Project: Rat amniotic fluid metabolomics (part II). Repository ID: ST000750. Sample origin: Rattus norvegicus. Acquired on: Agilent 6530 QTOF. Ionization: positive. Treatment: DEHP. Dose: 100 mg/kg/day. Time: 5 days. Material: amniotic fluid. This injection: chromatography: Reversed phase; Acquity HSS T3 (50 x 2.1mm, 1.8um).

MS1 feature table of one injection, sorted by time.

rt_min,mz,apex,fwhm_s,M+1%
27.57,158.995,2.7e3,42,-
27.57,136.065,2.1e3,15,-
27.58,182.973,2.9e3,5,-
27.58,323.227,2.2e3,32,-
27.58,128.977,2.2e3,6,-
27.64,100.962,2.1e3,19,-
27.66,517.371,4.0e3,3,27
27.66,605.426,3.8e3,3,38
27.66,649.449,3.6e3,2,40
27.66,473.342,3.2e3,3,-
27.66,512.413,2.6e3,5,30
27.66,600.469,2.5e3,4,-
27.66,556.442,2.4e3,4,-
27.66,672.580,2.0e3,8,-
27.66,595.382,2.0e3,6,-
27.66,639.407,2.0e3,4,-
27.66,644.503,1.9e3,4,-
27.66,337.234,2.0e3,11,-
27.68,954.760,2.5e3,63,-
27.70,147.952,3.2e3,6,-
27.70,191.022,2.5e3,37,-
27.70,147.978,1.8e3,6,-
27.71,170.989,1.8e3,9,-
27.71,128.981,2.5e3,9,-
27.71,171.099,1.8e3,23,-
27.72,146.957,2.3e3,16,-
27.73,214.983,2.4e3,12,-
27.73,255.947,1.8e3,4,-
27.74,128.979,2.1e3,4,-
27.74,290.932,1.8e3,4,-
27.75,270.935,2.6e3,42,-
27.76,908.779,1.9e3,6,-
27.76,305.018,2.4e3,23,-
27.78,817.704,2.1e3,11,-
27.78,290.930,2.0e3,2,-
27.79,127.980,6.1e3,18,-
27.79,147.956,3.1e3,6,-
27.81,469.306,2.2e3,12,64
27.81,837.683,5.9e3,10,57
27.82,899.686,1.9e3,4,60
27.83,168.016,1.9e3,27,-
27.84,86.960,2.1e3,100,-
27.86,229.942,2.8e3,46,-
27.87,670.605,4.7e3,8,-
27.87,185.989,4.3e3,4,-
27.87,270.933,2.2e3,4,-
27.87,673.591,1.9e3,24,44
27.87,304.948,1.8e3,7,-
27.87,905.748,1.8e3,34,-
27.89,214.985,2.1e3,36,-
27.90,671.592,3.6e3,12,48
27.91,167.064,5.3e3,6,-
27.91,133.970,1.9e3,3,-
27.92,669.550,2.8e3,13,-
27.94,272.946,3.2e3,18,-
27.94,646.610,1.8e3,8,62
27.95,170.990,1.9e3,11,-
27.95,954.758,1.9e3,31,-
27.98,127.967,7.9e3,2,-
27.98,155.129,2.0e3,4,-
27.98,133.972,1.9e3,8,-
27.99,117.957,2.9e3,21,-
28.02,127.956,8.0e3,16,-
28.03,127.980,5.9e3,7,-
28.04,290.929,2.1e3,2,-
28.06,117.957,2.6e3,12,-
28.07,133.969,1.9e3,5,-
28.08,147.954,3.5e3,17,-
28.10,191.024,2.1e3,6,-
28.11,182.973,3.5e3,19,-
28.14,146.958,2.0e3,12,-
28.14,252.958,1.8e3,5,-
28.16,673.607,2.4e3,7,-
28.17,672.619,3.4e3,9,-
28.17,147.956,3.2e3,6,-
28.17,295.192,2.6e3,5,-
28.17,171.098,1.8e3,17,-
28.18,295.196,2.7e3,19,-
28.18,191.022,2.3e3,13,-
28.19,658.611,3.6e3,9,-
28.22,309.209,3.0e3,42,-
28.23,161.972,1.9e3,25,-
28.24,270.934,2.2e3,35,-
28.25,127.981,5.8e3,11,-
28.25,185.990,3.9e3,80,-
28.26,147.952,3.0e3,11,-
28.26,305.015,2.4e3,6,-
28.26,171.099,1.8e3,3,-
28.27,239.149,1.9e3,22,-
28.28,603.533,2.6e3,10,54
28.29,133.971,1.8e3,7,-
28.31,272.946,3.2e3,35,-
28.33,336.222,2.9e3,25,-
28.33,128.976,1.9e3,4,-
28.33,290.935,1.8e3,22,-
28.34,698.594,3.2e3,124,-
28.36,926.728,4.0e3,48,-
28.37,127.956,8.0e3,43,-
28.37,127.981,5.9e3,4,-
28.40,851.709,2.5e3,55,-
